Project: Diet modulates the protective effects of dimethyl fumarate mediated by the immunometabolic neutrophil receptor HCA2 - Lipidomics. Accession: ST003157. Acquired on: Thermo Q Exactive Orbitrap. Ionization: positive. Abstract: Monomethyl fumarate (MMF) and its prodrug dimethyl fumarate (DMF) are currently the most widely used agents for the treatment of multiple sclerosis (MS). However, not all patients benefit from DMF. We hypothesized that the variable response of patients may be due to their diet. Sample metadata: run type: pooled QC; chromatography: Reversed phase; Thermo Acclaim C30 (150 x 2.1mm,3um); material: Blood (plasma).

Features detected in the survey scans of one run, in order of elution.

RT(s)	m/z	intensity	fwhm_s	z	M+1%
297	1316.731	4.1e5	10	1	72
299	336.325	3.4e5	9	-	-
299	401.340	2.3e5	7	-	-
301	999.576	2.1e6	7	1	65
301	604.433	1.4e6	11	1	36
301	552.309	1.1e6	10	1	31
301	473.317	9.9e5	10	1	29
301	1006.661	8.6e5	7	1	65
301	579.270	7.3e5	12	1	31
301	1011.613	5.3e5	10	1	47
301	784.214	4.3e5	7	1	74
301	368.424	3.5e5	10	-	-
301	495.299	2.8e5	7	-	-
301	878.267	2.7e5	12	-	-
301	994.621	2.6e5	11	-	-
301	715.244	2.5e5	13	-	-
303	369.351	1.2e6	7	1	31
303	511.282	1.2e6	12	1	28
303	1067.563	6.8e5	7	1	58
303	1487.867	5.5e5	7	-	-
303	866.218	3.5e5	8	1	74
303	1135.551	3.0e5	7	1	66
303	809.513	2.2e5	46	-	-
305	647.257	5.9e5	13	-	-
305	1187.689	2.6e5	8	-	-
307	489.313	2.4e5	7	-	-
312	621.497	3.4e5	11	1	39
313	633.496	4.8e5	11	1	38
313	1012.899	3.6e5	57	2	95
313	1035.164	3.1e5	48	-	-
313	1024.408	3.1e5	51	-	-
313	1057.177	2.6e5	30	2	81
313	871.550	2.5e5	41	-	-
313	1012.649	2.4e5	61	-	-
315	934.641	5.8e6	10	1	61
315	955.569	4.9e6	10	1	60
315	939.595	4.8e6	10	1	62
315	980.382	4.6e5	46	-	-
315	536.407	3.6e5	12	-	-
315	979.627	3.2e5	54	-	-
315	908.575	2.9e5	10	-	-
315	875.557	2.6e5	36	-	-
315	849.546	2.2e5	48	-	-
317	1034.913	2.4e5	25	2	106
318	853.539	2.9e5	49	-	-
320	592.433	4.7e5	13	1	36
320	1013.656	4.6e5	53	1	65
320	1001.893	4.5e5	43	2	83
320	991.389	4.3e5	56	-	-
320	1047.178	3.4e5	27	-	-
320	946.609	3.1e5	59	-	-
320	876.570	2.4e5	52	2	115
323	564.439	1.1e6	13	1	34
323	566.418	1.0e6	11	1	32
323	1002.144	5.4e5	35	-	-
323	1035.920	3.6e5	30	2	82
323	1046.926	3.2e5	26	2	85
323	494.361	2.8e5	9	-	-
323	663.507	2.4e5	9	-	-
325	538.423	3.4e6	13	1	33
325	980.131	5.8e5	46	2	106
325	1024.157	3.5e5	44	2	130
325	560.405	3.5e5	11	-	-
325	990.635	2.8e5	60	2	174
325	1023.906	2.7e5	42	-	-
325	888.081	2.4e5	48	-	-
326	1024.913	5.1e5	28	2	79
326	935.854	4.4e5	35	2	102
326	990.886	4.2e5	46	-	-
326	1013.151	3.8e5	49	-	-
326	1035.667	3.6e5	50	2	115
326	821.790	2.8e5	32	-	-
326	924.596	2.6e5	77	-	-
328	1003.152	6.8e5	33	1	15
328	1014.158	6.8e5	26	-	-
328	1013.907	6.1e5	29	2	73
328	947.363	4.8e5	37	-	-
328	866.069	3.7e5	51	2	112
328	968.622	3.6e5	61	2	141
328	1036.674	2.9e5	43	-	-
328	902.583	2.5e5	72	2	127
329	451.339	1.1e6	10	1	27
329	991.894	8.9e5	32	-	-
329	1002.901	6.8e5	32	2	79
329	991.642	5.9e5	48	2	126
329	925.603	5.3e5	48	-	-
329	979.881	5.2e5	35	-	-
329	700.492	5.1e5	11	1	37
329	957.867	5.0e5	45	2	94
329	968.874	5.0e5	33	2	89
329	925.350	4.6e5	35	-	-
329	959.630	4.5e5	44	-	-
329	822.042	4.3e5	64	-	-
329	510.452	3.5e5	11	-	-
329	935.602	3.5e5	33	-	-
329	832.796	3.1e5	33	-	-
329	891.829	2.6e5	40	-	-
329	389.973	2.5e5	110	-	-
329	832.546	2.3e5	33	-	-
329	962.621	2.2e5	37	-	-
331	958.118	5.3e5	38	-	-
331	992.396	5.3e5	30	-	-
331	799.777	2.6e5	26	-	-
331	496.376	2.4e5	8	-	-
333	947.112	5.2e5	40	2	122
333	776.233	4.9e5	8	1	75
333	844.055	4.0e5	58	-	-
333	790.560	2.4e5	8	-	-
334	980.888	8.0e5	34	2	68
334	958.874	7.6e5	33	-	-
334	969.629	6.0e5	52	2	148
334	946.861	5.4e5	36	-	-
334	936.105	5.1e5	43	2	109
334	590.455	4.7e5	13	1	34
334	981.642	4.4e5	26	-	-
334	924.848	4.2e5	41	-	-
334	902.835	3.7e5	39	-	-
334	484.436	3.2e5	9	-	-
334	1045.678	3.2e5	37	-	-
334	810.783	2.5e5	29	-	-
334	963.632	2.4e5	31	-	-
334	1007.657	2.2e5	27	-	-
336	959.126	7.7e5	30	-	-
336	947.868	7.6e5	37	2	63
336	816.576	4.3e5	32	1	45
336	1233.731	2.7e5	8	-	-
336	1015.997	2.5e5	33	3	168
337	881.073	2.3e5	52	2	132
339	936.862	7.7e5	38	2	73
339	948.120	7.5e5	34	2	58
339	925.856	5.9e5	36	2	66
339	925.099	4.2e5	45	-	-
339	914.092	4.1e5	44	-	-
339	892.836	4.1e5	35	-	-
339	913.841	4.0e5	41	2	91
339	986.646	3.7e5	31	3	160
339	772.549	3.4e5	29	1	49
339	926.609	3.0e5	40	-	-
339	473.324	2.6e5	11	-	-
339	881.325	2.4e5	54	2	105
339	915.603	2.4e5	37	-	-
341	651.384	9.0e5	8	-	-
341	774.565	8.6e5	32	1	48
341	624.448	7.0e5	11	-	-
341	937.114	6.8e5	36	-	-
341	926.108	5.6e5	33	-	-
341	959.377	5.2e5	32	-	-
341	970.635	4.7e5	38	-	-
341	441.297	4.6e5	37	1	29
341	1001.322	4.0e5	31	3	144
341	892.584	3.8e5	48	2	92
341	971.971	3.7e5	29	-	-
341	866.823	3.6e5	56	-	-
341	853.645	3.4e5	9	-	-
341	1228.461	3.2e5	28	-	-
341	903.337	3.0e5	48	-	-
341	1199.446	3.0e5	32	-	-
341	904.346	3.0e5	33	-	-
341	937.617	2.8e5	33	-	-
341	910.345	2.8e5	48	2	78
341	1030.672	2.8e5	36	3	113
341	1228.797	2.6e5	34	-	-
341	888.836	2.4e5	50	-	-
344	647.513	1.2e7	14	1	39
344	903.590	3.8e5	49	2	93
344	877.326	3.6e5	51	-	-
344	796.550	3.2e5	22	-	-
346	669.495	5.8e6	11	1	38
346	755.562	3.7e6	12	1	51
346	782.498	2.9e6	12	1	54
346	760.517	2.6e6	12	-	-
346	480.279	1.5e6	12	-	-
346	738.535	1.1e6	10	1	53
346	498.289	9.2e5	10	-	-
346	918.474	7.4e5	10	1	48
346	462.268	5.6e5	10	-	-
346	851.489	4.7e5	10	-	-
346	780.554	3.4e5	12	-	-
346	750.509	3.2e5	12	-	-
346	737.483	3.1e5	11	-	-
346	932.610	2.2e5	56	-	-
348	672.459	3.7e6	10	1	37
348	776.581	9.0e5	12	1	49
348	972.306	5.7e5	34	-	-
348	915.353	4.8e5	26	-	-
348	903.843	4.7e5	35	-	-
348	1155.085	4.6e5	16	-	-
348	833.049	4.6e5	50	2	154
348	877.577	4.4e5	50	1	79
348	1199.112	3.9e5	26	-	-
348	1184.772	3.6e5	24	-	-
348	740.446	3.6e5	15	-	-
348	921.601	3.2e5	28	-	-
348	845.062	3.1e5	48	-	-
348	892.331	3.1e5	44	1	77
348	910.597	3.1e5	45	-	-
348	870.824	2.9e5	20	-	-
348	859.564	2.8e5	39	2	80
348	1155.420	2.8e5	37	-	-
348	859.817	2.7e5	27	-	-
348	1185.106	2.6e5	18	-	-
348	1066.696	2.5e5	44	-	-
348	1125.397	2.4e5	32	-	-
348	899.339	2.4e5	51	1	72
348	882.082	2.4e5	32	-	-
348	846.562	2.4e5	12	-	-
348	886.564	2.3e5	19	-	-
348	1126.068	2.2e5	33	-	-
348	818.038	2.2e5	37	2	59
348	1197.769	2.2e5	32	1	109
350	360.324	7.5e6	10	1	22
350	606.450	4.5e6	14	1	35
350	697.659	3.0e6	8	1	56
350	321.315	2.5e6	8	-	-
350	833.300	8.5e5	44	-	-
350	1128.737	8.3e5	10	1	84
350	866.320	8.2e5	41	1	43
350	844.558	6.6e5	46	-	-
350	628.432	6.5e5	14	1	31
350	844.307	6.5e5	50	2	63
350	888.583	6.3e5	17	-	-
350	899.842	5.6e5	12	-	-
350	915.101	5.6e5	40	-	-
350	856.067	5.4e5	16	2	59
350	855.062	5.4e5	45	-	-
350	800.029	5.2e5	56	-	-
350	811.036	5.0e5	32	-	-
350	957.295	4.5e5	27	3	176
350	1060.695	4.4e5	43	-	-
350	871.076	4.2e5	12	-	-
350	833.803	4.1e5	54	1	49
350	942.620	4.1e5	31	3	163
350	927.945	4.0e5	27	3	105
350	1366.749	3.9e5	10	-	-
350	867.076	3.8e5	32	2	78
350	888.333	3.7e5	49	-	-
350	309.279	3.1e5	61	-	-
350	869.572	3.0e5	59	-	-
350	913.269	2.8e5	32	3	211
350	932.358	2.5e5	44	-	-
350	848.556	2.4e5	47	2	83
350	1094.701	2.4e5	60	1	72
350	1213.450	2.4e5	45	3	127
350	1125.734	2.2e5	51	-	-
350	1154.413	2.2e5	40	-	-
350	829.295	2.2e5	23	-	-
353	673.529	3.4e6	12	1	45
353	695.511	8.8e5	12	1	38
353	1344.765	6.3e5	12	-	-
353	877.830	3.0e5	52	2	75
353	1091.049	2.5e5	13	-	-
353	1067.032	2.3e5	26	-	-
353	1075.370	2.2e5	50	3	189
356	855.313	5.1e5	50	2	86
356	822.541	4.7e5	26	2	77
356	884.253	2.7e5	26	-	-
356	1184.435	2.6e5	35	-	-
358	580.434	9.6e6	15	1	35
358	676.492	2.4e6	13	1	40
358	602.416	1.4e6	15	1	37
358	855.566	5.4e5	52	-	-
358	834.307	3.7e5	21	-	-
358	1090.713	2.7e5	32	-	-
358	845.566	2.3e5	24	-	-
358	898.592	2.3e5	42	3	139
358	1096.047	2.2e5	32	1	56
360	800.281	8.3e5	47	1	36
360	822.294	7.2e5	50	2	63
360	811.287	7.1e5	49	2	61
360	778.518	4.6e5	39	-	-
360	800.783	3.8e5	53	2	80
360	698.474	3.2e5	12	-	-
362	726.508	1.6e6	13	1	44
362	811.539	6.1e5	52	2	56
363	1061.030	4.8e5	32	3	97
363	801.538	2.7e5	29	-	-
363	1062.373	2.4e5	23	-	-
365	789.274	6.0e5	49	2	54
365	800.531	5.8e5	32	2	54
365	778.268	5.6e5	31	2	70
365	789.023	4.5e5	25	2	120
365	767.512	4.1e5	41	-	-
365	778.017	3.5e5	27	1	65
365	823.570	3.3e5	20	-	-
365	632.466	3.2e5	13	1	42
366	1032.014	7.7e5	35	-	-
366	1031.345	5.2e5	37	1	99
366	1046.019	4.6e5	54	3	141
366	767.261	4.4e5	51	2	64
366	1062.035	2.6e5	39	1	48
366	1008.668	2.2e5	42	1	46
368	780.555	7.7e5	13	1	43
368	1008.332	2.6e5	42	1	38
368	979.317	2.3e5	38	1	48
370	1001.994	8.6e5	45	3	151
370	756.003	2.5e5	66	2	138
370	993.322	2.3e5	38	3	116
371	649.529	6.7e5	12	1	41
371	1033.022	4.8e5	20	1	25
373	702.508	7.1e6	13	1	43
373	1031.680	9.3e5	39	1	51
373	724.490	7.3e5	13	1	43
373	1016.670	6.6e5	39	3	171
373	756.255	4.3e5	43	2	54
373	767.010	2.8e5	60	-	-
373	745.248	2.6e5	37	2	59
373	768.016	2.2e5	46	2	92
375	987.319	8.9e5	54	3	162
375	745.499	2.8e5	37	2	51
376	661.529	1.6e6	12	1	41
376	776.580	4.7e5	13	-	-
376	683.511	4.2e5	12	1	39
376	693.555	2.8e5	9	1	39
378	957.968	9.7e5	49	3	146
378	774.566	9.4e5	22	1	44
378	943.293	9.1e5	48	3	150
378	972.643	8.8e5	61	3	172
378	606.477	4.7e5	10	1	32
378	978.982	2.8e5	42	-	-
378	699.545	2.3e5	25	1	41
382	428.389	3.0e5	10	1	34
382	725.561	2.9e5	12	1	42
382	585.413	2.4e5	10	1	37
382	446.400	2.3e5	8	-	-
383	928.618	7.7e5	58	3	147
383	852.555	3.2e5	15	1	61
383	706.548	2.8e5	8	1	38
385	850.254	5.6e5	10	1	77
385	899.267	5.3e5	59	-	-
385	686.184	4.5e5	10	1	60
385	1138.759	3.8e5	10	1	78
385	1159.687	2.5e5	10	1	84
385	1143.712	2.2e5	10	1	84
386	913.942	6.7e5	53	3	137
386	1358.782	3.5e5	10	1	61
388	691.540	1.1e6	11	1	42
388	713.521	2.7e5	11	1	38
390	899.602	7.5e5	45	1	36
390	752.524	7.3e5	16	1	50
390	899.936	6.0e5	45	1	46
390	856.515	3.7e5	10	1	51
390	900.271	3.5e5	51	1	53
390	626.217	2.7e5	10	1	55
390	655.492	2.3e5	18	1	49
391	576.467	1.2e6	9	1	36
391	620.431	6.5e5	11	1	36
391	884.591	4.1e5	53	1	83
391	598.449	3.9e5	9	1	35
393	885.261	4.3e5	46	3	80
393	722.535	3.7e5	28	-	-
394	915.620	3.5e5	26	1	17
394	915.957	2.3e5	24	-	-
396	479.371	8.8e6	10	1	29
396	935.755	2.1e6	8	1	60
396	592.471	7.7e5	14	1	33
396	439.379	5.2e5	11	1	29
398	495.345	4.2e5	13	-	-
398	712.535	3.5e5	10	1	32
399	594.450	2.2e6	13	1	37
399	828.556	2.0e6	14	1	55
399	884.926	5.7e5	48	1	38
399	616.433	3.1e5	13	1	42
401	717.556	2.4e6	9	1	43
401	447.345	8.0e5	25	1	30
401	739.538	5.2e5	11	-	-
401	869.916	3.1e5	51	3	136
401	567.439	2.4e5	13	1	40
402	620.493	5.3e5	9	-	-
402	836.239	2.7e5	18	3	83
404	566.455	1.2e6	17	1	31
404	1261.765	4.6e5	12	1	73
404	1283.748	2.6e5	9	1	61
406	469.330	6.9e5	9	1	36
407	878.571	2.2e6	12	1	58
409	821.229	2.7e5	14	3	150
410	832.514	7.0e5	12	-	-
410	599.429	4.3e5	10	1	31
413	728.523	1.9e6	23	1	43
413	802.595	5.7e5	28	-	-
413	806.887	5.5e5	17	1	26
413	900.555	3.7e5	17	1	47
413	1001.688	3.0e5	22	2	110
415	512.468	5.5e5	15	1	36
415	833.502	4.1e5	9	1	52
415	807.222	3.9e5	15	-	-
415	870.585	3.7e5	46	-	-
415	817.644	3.3e5	12	1	42
415	840.899	2.2e5	45	3	82
416	772.549	2.0e6	19	1	50
416	765.514	1.7e6	11	1	39
416	868.510	6.1e5	10	1	57
416	469.365	5.8e5	12	1	37
416	638.452	5.3e5	12	-	-
416	713.499	4.7e5	12	1	30
416	791.877	4.4e5	15	3	145
416	657.533	4.0e5	15	1	39
416	901.488	3.9e5	11	1	59
416	755.487	3.3e5	11	1	49
416	782.502	3.2e5	15	1	41
416	710.518	2.7e5	9	-	-
